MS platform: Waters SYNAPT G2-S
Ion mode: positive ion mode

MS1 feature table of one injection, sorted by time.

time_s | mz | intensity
507 | 383.1151 | 7.9e2
507 | 127.0388 | 7.0e2
507 | 180.0868 | 6.5e2
507 | 191.0556 | 4.6e2
511 | 348.1683 | 1.3e3
511 | 399.0886 | 1.3e3
511 | 503.1062 | 4.0e2
511 | 371.0639 | 3.2e2
511 | 343.9921 | 2.9e2
515 | 613.1764 | 4.8e2
515 | 395.0948 | 4.0e2
520 | 134.0810 | 6.3e2
523 | 321.1299 | 1.3e3
523 | 429.2363 | 1.0e3
523 | 351.1410 | 6.9e2
523 | 395.1693 | 5.3e2
523 | 585.2827 | 3.8e2
523 | 824.5544 | 3.1e2
527 | 201.1166 | 1.3e3
527 | 652.6108 | 1.3e3
527 | 365.1555 | 1.3e3
527 | 436.0500 | 1.2e3
527 | 117.0547 | 1.2e3
527 | 514.6980 | 9.7e2
527 | 298.8131 | 9.5e2
527 | 347.1817 | 8.1e2
527 | 156.0425 | 7.5e2
527 | 492.6903 | 7.1e2
527 | 236.0777 | 7.0e2
527 | 709.1287 | 6.6e2
527 | 790.5076 | 5.1e2
527 | 497.2341 | 5.0e2
527 | 125.0172 | 4.4e2
527 | 527.2452 | 4.3e2
527 | 138.9196 | 4.1e2
527 | 631.1100 | 3.4e2
531 | 252.0790 | 1.5e3
531 | 690.5680 | 1.4e3
531 | 136.9403 | 1.4e3
531 | 754.5585 | 1.2e3
531 | 456.6943 | 1.1e3
531 | 730.5239 | 1.0e3
531 | 646.5755 | 9.9e2
531 | 409.1831 | 9.8e2
531 | 330.8179 | 9.8e2
531 | 571.6330 | 9.3e2
531 | 289.1410 | 9.2e2
531 | 522.6529 | 9.0e2
531 | 606.6417 | 8.8e2
531 | 828.4936 | 8.2e2
531 | 512.6586 | 7.7e2
531 | 792.5163 | 7.5e2
531 | 438.7221 | 7.2e2
531 | 222.8235 | 7.0e2
531 | 648.5720 | 6.6e2
531 | 551.6317 | 6.4e2
531 | 728.5374 | 5.6e2
531 | 162.8998 | 5.4e2
531 | 583.6199 | 5.4e2
531 | 792.5293 | 4.6e2
531 | 332.8166 | 4.5e2
531 | 537.1685 | 4.2e2
531 | 714.6162 | 4.0e2
531 | 814.5680 | 3.9e2
531 | 828.4716 | 3.9e2
531 | 722.5758 | 3.1e2
535 | 752.5651 | 1.4e3
535 | 436.7250 | 1.4e3
535 | 277.1041 | 1.3e3
535 | 692.5670 | 1.2e3
535 | 728.5208 | 1.1e3
535 | 526.6303 | 1.1e3
535 | 521.6549 | 9.9e2
535 | 528.6289 | 9.9e2
535 | 354.7787 | 9.5e2
535 | 572.6310 | 9.4e2
535 | 654.6080 | 9.2e2
535 | 783.1420 | 9.1e2
535 | 754.5709 | 8.8e2
535 | 470.7268 | 8.7e2
535 | 446.6831 | 8.6e2
535 | 608.6387 | 7.8e2
535 | 444.6850 | 7.7e2
535 | 574.6352 | 7.2e2
535 | 610.6009 | 7.0e2
535 | 414.7609 | 6.3e2
535 | 609.5964 | 6.3e2
535 | 790.5226 | 6.2e2
535 | 594.6064 | 6.2e2
535 | 688.5840 | 6.1e2
535 | 550.6263 | 6.0e2
535 | 510.7405 | 5.9e2
535 | 790.5396 | 5.1e2
535 | 611.5994 | 5.0e2
535 | 826.5076 | 5.0e2
535 | 396.7895 | 4.8e2
535 | 664.5406 | 4.6e2
535 | 774.5463 | 4.4e2
535 | 816.5692 | 4.3e2
535 | 582.6274 | 3.9e2
535 | 390.7173 | 3.8e2
535 | 627.5746 | 3.3e2
535 | 619.5897 | 3.1e2
535 | 541.2620 | 3.0e2
540 | 550.6367 | 7.4e2
540 | 439.1914 | 6.8e2
540 | 483.2184 | 6.7e2
540 | 800.2492 | 6.4e2
540 | 666.5399 | 6.3e2
540 | 453.2090 | 5.2e2
540 | 788.5507 | 3.7e2
540 | 701.4046 | 3.6e2
540 | 549.6326 | 3.5e2
543 | 150.1124 | 9.8e2
543 | 388.7166 | 6.7e2
543 | 722.5036 | 4.7e2
543 | 219.1871 | 3.9e2
543 | 356.7760 | 3.7e2
543 | 515.5336 | 3.7e2
543 | 211.1015 | 3.4e2
543 | 494.6841 | 2.7e2
548 | 269.1161 | 1.3e3
548 | 224.1280 | 1.3e3
548 | 166.1072 | 8.1e2
548 | 503.1074 | 7.0e2
548 | 234.1331 | 3.6e2
551 | 510.1936 | 1.4e3
551 | 375.2132 | 9.5e2
551 | 351.0979 | 8.1e2
551 | 837.2264 | 7.0e2
551 | 204.1232 | 5.6e2
551 | 371.1000 | 4.9e2
551 | 796.5211 | 4.3e2
551 | 395.1648 | 4.2e2
555 | 187.1442 | 1.4e3
555 | 188.1286 | 8.6e2
555 | 148.0967 | 7.0e2
555 | 799.2390 | 4.7e2
555 | 285.3322 | 4.4e2
555 | 178.0859 | 4.2e2
555 | 231.2515 | 3.1e2
560 | 126.0911 | 1.4e3
560 | 189.1600 | 1.3e3
560 | 429.2399 | 1.2e3
560 | 458.4695 | 9.1e2
560 | 721.4994 | 9.1e2
560 | 144.0654 | 8.0e2
560 | 486.5016 | 7.4e2
560 | 114.0915 | 7.3e2
560 | 110.0712 | 6.4e2
560 | 121.0393 | 5.6e2
560 | 348.3255 | 5.4e2
560 | 457.2700 | 5.2e2
560 | 168.1016 | 5.2e2
560 | 439.1956 | 4.9e2
560 | 242.1548 | 3.7e2
560 | 180.1023 | 2.8e2
560 | 181.1332 | 2.5e2
563 | 318.1909 | 1.1e3
563 | 268.2637 | 1.0e3
563 | 308.1846 | 1.0e3
563 | 173.1285 | 9.4e2
563 | 279.6861 | 9.2e2
563 | 815.6962 | 9.0e2
563 | 310.1753 | 8.6e2
563 | 282.0508 | 7.8e2
563 | 280.1876 | 7.4e2
563 | 252.1696 | 7.2e2
563 | 664.4552 | 6.5e2
563 | 297.2168 | 6.0e2
563 | 125.0712 | 5.8e2
563 | 242.1580 | 5.7e2
563 | 138.0917 | 5.4e2
563 | 208.1330 | 4.6e2
563 | 430.0869 | 4.6e2
563 | 297.0234 | 4.3e2
563 | 173.0923 | 4.0e2
563 | 784.5795 | 3.3e2
563 | 217.1056 | 3.2e2
563 | 120.1019 | 2.7e2
568 | 786.5991 | 1.4e3
568 | 514.5325 | 9.4e2
568 | 806.5655 | 8.9e2
568 | 816.7011 | 7.9e2
568 | 307.0434 | 7.6e2
568 | 375.0992 | 6.9e2
568 | 801.6816 | 5.8e2
568 | 163.0755 | 2.7e2
571 | 162.2297 | 8.6e2
571 | 162.2107 | 6.9e2
571 | 612.1688 | 5.5e2
571 | 445.2636 | 3.2e2
576 | 507.0512 | 1.4e3
576 | 162.3016 | 1.4e3
576 | 162.2217 | 9.2e2
576 | 162.3232 | 5.4e2
576 | 152.0709 | 3.4e2
576 | 103.0759 | 2.5e2
580 | 162.3746 | 1.5e3
580 | 162.3666 | 1.2e3
